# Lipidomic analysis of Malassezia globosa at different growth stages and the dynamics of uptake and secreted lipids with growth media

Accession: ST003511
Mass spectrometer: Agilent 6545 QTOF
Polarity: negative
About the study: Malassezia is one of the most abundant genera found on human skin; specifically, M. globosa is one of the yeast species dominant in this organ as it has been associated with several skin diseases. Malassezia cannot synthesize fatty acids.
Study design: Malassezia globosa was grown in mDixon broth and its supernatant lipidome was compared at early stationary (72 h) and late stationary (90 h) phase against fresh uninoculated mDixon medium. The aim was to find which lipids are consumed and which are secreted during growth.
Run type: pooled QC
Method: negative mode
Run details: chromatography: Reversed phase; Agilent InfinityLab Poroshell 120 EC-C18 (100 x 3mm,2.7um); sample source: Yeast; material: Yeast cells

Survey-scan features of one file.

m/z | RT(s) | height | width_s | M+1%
430.298 | 57 | 1.5e4 | 2 | 40
506.314 | 57 | 2.7e4 | 2 | 30
423.277 | 57 | 5.1e3 | 3 | 30
491.315 | 58 | 5.6e3 | 3 | -
229.145 | 58 | 4.6e3 | 2 | 14
941.618 | 58 | 3.8e3 | 1 | 53
165.979 | 58 | 8.5e3 | 3 | 11
955.629 | 58 | 6.8e3 | 2 | 56
494.312 | 58 | 3.5e3 | 3 | 40
448.312 | 59 | 5.0e5 | 4 | -
898.628 | 59 | 2.5e5 | 3 | -
450.315 | 59 | 6.5e4 | 2 | -
511.304 | 59 | 3.4e4 | 3 | 32
562.302 | 59 | 8.0e3 | 2 | -
919.605 | 59 | 7.3e3 | 5 | 66
562.319 | 59 | 5.1e3 | 3 | -
493.318 | 59 | 5.0e3 | 2 | -
562.305 | 59 | 9.1e3 | 9 | -
905.610 | 59 | 8.3e3 | 2 | -
895.607 | 60 | 1.8e4 | 3 | 60
476.304 | 60 | 6.4e4 | 2 | 29
925.619 | 60 | 5.1e4 | 2 | 59
854.582 | 60 | 2.2e4 | 2 | 61
882.576 | 60 | 6.9e3 | 2 | 54
449.275 | 60 | 4.7e3 | 1 | -
953.614 | 60 | 4.7e3 | 2 | 59
539.299 | 60 | 4.1e3 | 2 | 52
326.198 | 60 | 3.5e3 | 2 | -
441.243 | 60 | 3.4e3 | 2 | 29
405.268 | 61 | 4.3e5 | 2 | 35
811.540 | 61 | 5.1e4 | 2 | 47
508.330 | 61 | 1.0e4 | 2 | 34
957.644 | 61 | 6.1e3 | 2 | 58
158.012 | 61 | 3.3e3 | 11 | -
451.272 | 61 | 7.3e4 | 2 | 27
187.135 | 61 | 2.7e4 | 3 | 12
452.304 | 61 | 1.0e4 | 2 | 25
141.129 | 62 | 4.2e3 | 4 | -
588.323 | 62 | 3.9e3 | 9 | 50
435.277 | 62 | 2.3e4 | 4 | 27
644.436 | 62 | 5.4e3 | 3 | 43
774.500 | 62 | 9.6e3 | 4 | -
904.612 | 62 | 5.5e3 | 3 | -
898.631 | 63 | 4.9e5 | 3 | 64
449.314 | 63 | 4.9e5 | 4 | 29
448.395 | 63 | 1.1e5 | 3 | -
448.421 | 63 | 9.1e4 | 3 | -
897.741 | 63 | 6.9e4 | 1 | -
905.610 | 63 | 2.1e4 | 4 | 56
546.276 | 63 | 1.6e4 | 3 | 28
788.516 | 63 | 6.2e3 | 4 | 52
923.618 | 63 | 5.8e3 | 4 | 69
897.630 | 63 | 5.0e5 | 4 | -
760.485 | 63 | 7.4e3 | 4 | 52
546.207 | 63 | 6.1e3 | 4 | 31
448.316 | 63 | 5.0e5 | 5 | -
775.505 | 63 | 5.8e3 | 4 | 33
564.315 | 64 | 5.6e3 | 5 | 51
474.301 | 64 | 3.3e3 | 3 | -
492.316 | 64 | 1.4e4 | 6 | -
563.315 | 64 | 4.6e3 | 6 | -
548.233 | 64 | 3.4e3 | 8 | 36
432.314 | 65 | 3.8e3 | 3 | 46
329.234 | 66 | 5.3e3 | 5 | 29
209.155 | 66 | 4.3e3 | 3 | -
132.868 | 66 | 1.0e4 | 10 | -
253.145 | 66 | 4.5e3 | 2 | -
527.324 | 66 | 3.7e3 | 2 | 41
399.240 | 66 | 3.6e3 | 2 | 25
446.292 | 68 | 5.0e3 | 6 | 31
119.036 | 68 | 4.2e3 | 9 | -
911.638 | 69 | 3.4e3 | 3 | 62
462.324 | 69 | 5.3e4 | 3 | 32
451.271 | 69 | 5.6e3 | 4 | -
433.261 | 70 | 3.6e4 | 3 | 30
405.266 | 70 | 2.5e4 | 3 | 26
385.240 | 70 | 3.3e3 | 3 | 36
465.324 | 71 | 2.2e4 | 4 | 35
871.558 | 71 | 1.1e4 | 2 | 59
134.865 | 71 | 9.1e3 | 10 | -
359.281 | 71 | 4.5e3 | 3 | 28
435.277 | 71 | 1.5e5 | 3 | 27
481.282 | 71 | 7.0e4 | 3 | 29
471.253 | 71 | 4.2e3 | 3 | 26
498.272 | 71 | 3.4e3 | 2 | 32
479.283 | 72 | 3.4e3 | 9 | -
136.863 | 72 | 3.7e3 | 10 | -
430.298 | 72 | 3.8e3 | 4 | 34
437.292 | 73 | 1.6e4 | 2 | 27
590.299 | 73 | 3.8e3 | 2 | 49
476.304 | 73 | 1.4e5 | 3 | 29
953.612 | 73 | 2.2e4 | 1 | 54
391.287 | 73 | 1.1e4 | 2 | 28
925.617 | 73 | 5.2e3 | 2 | 44
539.299 | 73 | 1.3e4 | 2 | 30
311.170 | 73 | 6.7e3 | 5 | -
159.008 | 73 | 4.6e3 | 6 | -
158.012 | 73 | 4.2e3 | 2 | -
325.186 | 74 | 7.4e3 | 5 | -
799.574 | 74 | 4.6e3 | 2 | 62
838.583 | 74 | 3.3e3 | 4 | -
843.565 | 74 | 1.7e4 | 3 | 52
873.611 | 74 | 1.0e4 | 3 | 57
339.201 | 74 | 5.6e3 | 5 | -
1231.843 | 74 | 5.3e3 | 3 | -
838.556 | 74 | 4.7e3 | 3 | -
841.567 | 74 | 1.5e4 | 4 | -
733.475 | 74 | 4.7e3 | 4 | 46
719.459 | 74 | 4.6e3 | 4 | 36
840.570 | 74 | 3.6e3 | 4 | -
815.580 | 75 | 5.0e5 | 3 | -
408.287 | 75 | 4.5e5 | 5 | 22
470.278 | 75 | 4.9e4 | 3 | 29
859.577 | 75 | 1.2e4 | 3 | 49
816.579 | 75 | 5.0e5 | 4 | 71
453.289 | 75 | 4.5e5 | 5 | 39
815.687 | 75 | 1.0e5 | 2 | -
443.259 | 75 | 1.0e5 | 3 | 25
407.364 | 75 | 8.2e4 | 2 | -
815.719 | 75 | 7.9e4 | 2 | -
407.390 | 75 | 7.3e4 | 4 | -
837.551 | 75 | 8.6e3 | 4 | -
701.466 | 75 | 7.5e3 | 3 | 45
842.569 | 75 | 7.4e3 | 4 | -
463.327 | 75 | 3.8e3 | 3 | -
1232.847 | 75 | 3.7e3 | 3 | -
407.288 | 76 | 5.0e5 | 6 | -
293.178 | 76 | 8.1e3 | 4 | 19
521.276 | 76 | 4.2e3 | 4 | -
912.586 | 76 | 6.8e3 | 4 | 77
504.299 | 76 | 3.5e3 | 3 | 38
537.291 | 76 | 3.9e3 | 2 | 41
884.593 | 77 | 2.2e5 | 2 | 55
906.573 | 77 | 3.3e3 | 4 | 74
476.305 | 77 | 4.2e5 | 3 | 38
539.300 | 77 | 5.1e4 | 3 | 32
512.280 | 77 | 1.6e4 | 2 | 31
451.289 | 77 | 8.1e3 | 7 | -
925.617 | 77 | 5.0e3 | 3 | 57
576.200 | 77 | 3.7e3 | 3 | 28
574.202 | 77 | 3.2e3 | 2 | 37
953.614 | 77 | 2.2e5 | 2 | 64
802.496 | 77 | 6.6e3 | 3 | 49
788.480 | 77 | 5.3e3 | 3 | 46
502.300 | 77 | 4.5e3 | 3 | 36
592.310 | 77 | 4.3e3 | 2 | 41
520.310 | 77 | 4.3e3 | 3 | -
590.299 | 78 | 9.3e3 | 3 | 53
975.595 | 78 | 4.8e3 | 3 | 57
430.298 | 78 | 4.6e3 | 3 | 35
490.319 | 81 | 1.3e4 | 3 | 34
923.638 | 82 | 4.3e3 | 2 | 58
432.314 | 82 | 3.2e5 | 3 | 30
865.634 | 82 | 4.5e4 | 2 | 56
476.318 | 82 | 1.0e4 | 2 | -
546.307 | 82 | 8.6e3 | 3 | 34
389.271 | 82 | 4.8e3 | 3 | 21
495.309 | 83 | 1.2e4 | 4 | 37
520.327 | 83 | 4.4e3 | 3 | 38
435.277 | 83 | 1.3e4 | 4 | 28
391.287 | 84 | 5.1e4 | 3 | 27
437.292 | 84 | 8.4e3 | 3 | 32
492.334 | 84 | 7.3e3 | 3 | 37
479.339 | 84 | 5.3e3 | 2 | 33
463.271 | 85 | 1.2e4 | 3 | 29
459.204 | 85 | 7.2e3 | 3 | 28
215.166 | 85 | 6.2e3 | 3 | -
493.319 | 85 | 3.3e3 | 2 | 32
509.277 | 87 | 6.5e3 | 3 | 37
389.271 | 87 | 3.3e3 | 3 | -
249.150 | 88 | 5.3e3 | 3 | 19
436.308 | 89 | 5.1e3 | 2 | 22
333.208 | 92 | 3.8e3 | 3 | 27
265.149 | 92 | 3.5e5 | 3 | 15
758.491 | 92 | 3.0e4 | 2 | 48
479.284 | 92 | 8.4e3 | 4 | 37
435.279 | 93 | 4.8e5 | 4 | -
436.281 | 93 | 2.4e5 | 3 | 16
481.282 | 93 | 1.2e5 | 3 | 28
701.433 | 93 | 1.1e5 | 3 | 39
492.335 | 93 | 5.6e4 | 3 | 27
928.617 | 93 | 1.5e4 | 2 | 61
893.541 | 93 | 1.1e4 | 3 | 61
472.257 | 93 | 6.2e3 | 3 | -
549.270 | 93 | 5.8e3 | 5 | 47
1186.151 | 93 | 4.4e3 | 3 | 46
761.470 | 93 | 4.2e3 | 3 | 45
747.453 | 93 | 3.8e3 | 3 | 42
871.560 | 93 | 3.0e5 | 3 | 55
277.145 | 93 | 5.1e4 | 3 | 19
713.429 | 93 | 1.7e4 | 3 | 46
498.272 | 93 | 1.5e4 | 4 | 27
325.185 | 93 | 7.1e3 | 4 | 26
897.556 | 93 | 6.9e3 | 3 | 63
311.170 | 93 | 5.8e3 | 4 | 33
733.438 | 93 | 3.6e3 | 3 | 46
523.292 | 93 | 3.3e3 | 4 | 47
297.154 | 93 | 6.0e3 | 3 | 21
313.239 | 93 | 5.0e3 | 4 | 30
471.253 | 94 | 2.1e4 | 4 | -
473.251 | 94 | 7.0e3 | 4 | 28
339.201 | 94 | 5.7e3 | 3 | 36
449.293 | 97 | 3.3e3 | 3 | 45
449.329 | 100 | 3.6e3 | 3 | -
132.868 | 100 | 1.1e4 | 217 | -
508.329 | 104 | 4.8e3 | 3 | 51
389.271 | 106 | 1.8e4 | 4 | 28
451.309 | 107 | 8.3e3 | 3 | 39
437.293 | 112 | 1.7e5 | 3 | 26
391.287 | 112 | 8.3e4 | 3 | 25
783.579 | 112 | 2.2e4 | 2 | 52
325.185 | 112 | 4.3e3 | 3 | 35
435.294 | 112 | 3.5e3 | 4 | 35
967.004 | 112 | 2.1e4 | 61 | -
339.201 | 112 | 3.4e3 | 3 | 22
465.287 | 114 | 8.6e3 | 4 | 33
419.282 | 114 | 7.2e3 | 3 | 28
123.902 | 118 | 3.3e3 | 8 | -
309.175 | 120 | 3.6e4 | 2 | 15
139.007 | 120 | 3.9e3 | 5 | -
479.301 | 120 | 3.4e3 | 7 | -
313.239 | 121 | 8.6e3 | 3 | 19
852.568 | 121 | 3.6e3 | 3 | 66
718.482 | 121 | 3.3e3 | 5 | 59
809.577 | 121 | 4.7e4 | 3 | 53
339.201 | 121 | 2.2e4 | 5 | 21
435.294 | 121 | 1.8e4 | 5 | -
805.561 | 121 | 1.3e4 | 4 | 56
481.299 | 121 | 6.1e3 | 5 | 40
578.301 | 121 | 3.8e3 | 4 | -
476.302 | 121 | 3.3e3 | 4 | -
783.586 | 122 | 5.0e5 | 4 | -
391.292 | 122 | 5.0e5 | 5 | -
784.586 | 122 | 4.7e5 | 3 | 41
392.291 | 122 | 4.2e5 | 4 | 20
437.293 | 122 | 2.9e5 | 4 | 29
391.367 | 122 | 7.2e4 | 2 | -
391.393 | 122 | 6.3e4 | 3 | -
808.580 | 122 | 1.1e4 | 3 | -
827.587 | 122 | 1.1e4 | 3 | 51
579.299 | 122 | 6.3e3 | 3 | 36
427.263 | 122 | 6.7e4 | 4 | 25
454.282 | 122 | 1.3e4 | 4 | 31
1183.860 | 122 | 1.2e4 | 3 | 83
297.154 | 122 | 6.3e3 | 4 | 20
463.288 | 122 | 5.2e3 | 5 | 28
838.586 | 122 | 3.8e3 | 3 | 77
507.295 | 122 | 3.5e3 | 4 | -
551.287 | 122 | 6.2e3 | 4 | -
436.297 | 122 | 5.8e3 | 5 | -
731.495 | 122 | 4.9e3 | 5 | 51
505.280 | 122 | 3.4e3 | 6 | -
505.298 | 122 | 3.4e3 | 4 | -
467.303 | 123 | 1.3e4 | 3 | 37
813.590 | 123 | 1.2e4 | 3 | 57
293.180 | 123 | 5.9e3 | 5 | 22
434.297 | 123 | 4.6e3 | 5 | -
717.479 | 123 | 7.5e3 | 4 | -
325.185 | 123 | 3.3e4 | 5 | 24
265.148 | 123 | 7.5e3 | 6 | -
518.350 | 123 | 3.6e3 | 2 | 34
311.170 | 124 | 4.6e4 | 5 | 19
703.463 | 124 | 8.6e3 | 5 | 55
852.600 | 124 | 6.1e3 | 2 | 64
112.986 | 124 | 8.5e3 | 20 | -
421.228 | 124 | 3.5e3 | 6 | -
460.308 | 125 | 1.4e4 | 3 | 34
430.298 | 127 | 1.0e4 | 7 | -
966.001 | 127 | 1.0e5 | 62 | -
315.255 | 127 | 6.9e3 | 3 | 20
431.301 | 130 | 3.7e3 | 6 | 16
284.224 | 132 | 3.5e3 | 3 | -
334.240 | 133 | 1.6e4 | 3 | 23
358.240 | 135 | 3.9e3 | 3 | -
123.902 | 135 | 4.0e3 | 57 | -
134.865 | 137 | 1.2e4 | 226 | -
119.036 | 145 | 4.2e3 | 35 | -
325.186 | 148 | 4.6e3 | 6 | -
310.240 | 153 | 8.9e3 | 4 | 26
591.356 | 154 | 2.1e4 | 4 | 37
854.580 | 163 | 3.3e3 | 4 | 66
251.202 | 163 | 3.3e3 | 4 | -
465.287 | 168 | 1.1e4 | 4 | 29
325.186 | 172 | 4.8e3 | 4 | -
455.258 | 172 | 5.5e3 | 3 | 31
419.282 | 173 | 1.7e5 | 3 | 27
839.570 | 173 | 1.2e4 | 2 | 50
298.240 | 173 | 6.5e3 | 3 | 16
463.289 | 173 | 4.2e3 | 3 | -
248.972 | 178 | 3.6e3 | 57 | -
336.256 | 182 | 4.4e4 | 3 | 23
360.256 | 183 | 7.0e3 | 4 | -
386.272 | 199 | 4.0e3 | 3 | 42
324.256 | 199 | 4.1e3 | 5 | -
136.863 | 201 | 4.5e3 | 82 | -
291.198 | 201 | 3.5e3 | 4 | 22
336.256 | 214 | 3.3e3 | 4 | 27
1033.988 | 222 | 8.3e4 | 86 | -
312.256 | 225 | 1.6e5 | 4 | 20
625.519 | 225 | 6.9e3 | 3 | 44
375.252 | 225 | 3.9e3 | 3 | 25
348.232 | 225 | 3.3e3 | 3 | 19
112.986 | 225 | 1.1e4 | 5 | -
1033.988 | 245 | 8.0e4 | 80 | -
271.229 | 246 | 2.1e4 | 4 | 21
170.833 | 249 | 3.8e3 | 27 | -
338.272 | 255 | 1.1e5 | 4 | 21
968.006 | 261 | 4.6e3 | 80 | 18
326.272 | 267 | 4.9e3 | 4 | 29
338.272 | 268 | 6.7e3 | 4 | 31
271.229 | 268 | 5.4e3 | 4 | 23
838.586 | 275 | 4.4e3 | 4 | 61
297.245 | 281 | 7.2e3 | 4 | 21
172.830 | 282 | 3.4e3 | 10 | -
838.585 | 287 | 4.3e3 | 4 | 63
326.272 | 287 | 5.5e3 | 4 | 18
297.245 | 304 | 3.9e3 | 6 | 25
285.245 | 311 | 3.5e3 | 5 | -
797.559 | 316 | 5.4e3 | 4 | -
301.218 | 318 | 4.5e3 | 4 | 28
340.287 | 356 | 5.8e4 | 4 | 23
445.318 | 362 | 3.8e3 | 3 | -
489.346 | 364 | 3.6e3 | 4 | -
533.371 | 366 | 3.9e3 | 4 | 37
621.423 | 366 | 3.4e3 | 3 | 33
339.234 | 368 | 1.9e4 | 3 | 27
327.234 | 371 | 5.2e3 | 3 | 24
253.218 | 374 | 4.1e3 | 3 | -
299.260 | 376 | 1.7e4 | 4 | 19
202.019 | 381 | 4.2e3 | 31 | -
339.201 | 386 | 6.2e3 | 3 | -
325.185 | 386 | 7.8e3 | 3 | 23
311.169 | 386 | 4.8e3 | 5 | 23
303.234 | 389 | 1.7e4 | 3 | 30
205.014 | 391 | 5.2e3 | 8 | -
299.260 | 393 | 4.9e3 | 4 | 22
203.016 | 393 | 3.5e3 | 8 | -
822.590 | 394 | 8.6e3 | 3 | 49
469.284 | 396 | 3.8e3 | 3 | -
428.272 | 396 | 1.6e4 | 3 | -
470.281 | 396 | 1.3e4 | 4 | -
501.271 | 396 | 4.1e3 | 3 | -
429.269 | 397 | 6.5e4 | 3 | 24
471.278 | 397 | 2.2e4 | 3 | 30
666.539 | 397 | 1.4e4 | 2 | -
443.266 | 397 | 8.3e3 | 3 | -
368.318 | 397 | 8.3e3 | 2 | 25
444.282 | 397 | 7.1e3 | 3 | -
415.270 | 397 | 5.0e3 | 3 | 41
339.201 | 397 | 4.9e3 | 6 | -
739.537 | 397 | 4.2e3 | 2 | 38
371.263 | 397 | 3.8e3 | 3 | 24
403.269 | 397 | 3.7e3 | 2 | 32
667.536 | 397 | 6.0e4 | 2 | 43
445.280 | 397 | 8.9e3 | 3 | 26
442.270 | 397 | 4.2e3 | 3 | -
442.285 | 397 | 3.6e3 | 3 | -
1033.988 | 397 | 8.9e4 | 105 | -
443.282 | 397 | 6.6e3 | 3 | -
325.185 | 397 | 4.9e3 | 6 | 33
279.234 | 400 | 5.2e4 | 3 | 20
329.250 | 403 | 5.4e3 | 3 | 28
203.016 | 408 | 5.1e3 | 37 | -
158.012 | 411 | 8.8e3 | 40 | -
781.565 | 413 | 4.6e3 | 3 | 52
204.018 | 415 | 3.7e3 | 40 | -
781.564 | 420 | 9.0e3 | 3 | 50
130.996 | 422 | 4.9e3 | 38 | -
202.019 | 424 | 4.1e3 | 29 | -
159.009 | 427 | 1.2e4 | 75 | 5
131.014 | 430 | 6.4e3 | 38 | -
130.017 | 433 | 5.7e3 | 38 | -
487.310 | 435 | 4.4e3 | 28 | -
382.334 | 439 | 3.8e3 | 2 | 33
511.475 | 439 | 4.2e3 | 4 | 45
255.234 | 440 | 2.2e5 | 3 | 19
305.249 | 440 | 6.1e3 | 3 | -
437.311 | 440 | 5.7e3 | 4 | 29
423.295 | 440 | 5.2e3 | 3 | 30
409.279 | 440 | 4.9e3 | 4 | 25
265.149 | 440 | 4.1e3 | 3 | 17
337.206 | 440 | 3.7e3 | 3 | 19
325.185 | 440 | 2.1e4 | 3 | 19
339.201 | 440 | 1.6e4 | 3 | 23
311.170 | 440 | 1.5e4 | 3 | 23
415.251 | 440 | 1.1e4 | 3 | 22
414.255 | 440 | 7.8e3 | 2 | -
293.179 | 440 | 6.3e3 | 4 | 30
387.239 | 440 | 5.8e3 | 2 | 28
597.475 | 440 | 4.2e3 | 2 | 42
583.478 | 440 | 3.2e3 | 2 | 22
130.017 | 444 | 4.3e3 | 9 | -
158.012 | 444 | 8.2e3 | 9 | -
202.019 | 445 | 3.5e3 | 7 | -
131.014 | 446 | 5.5e3 | 8 | -
130.996 | 446 | 4.6e3 | 8 | -
159.009 | 446 | 1.1e4 | 9 | 5
203.016 | 448 | 3.6e3 | 8 | -
205.014 | 448 | 5.0e3 | 8 | 16
487.310 | 448 | 4.2e3 | 8 | 34
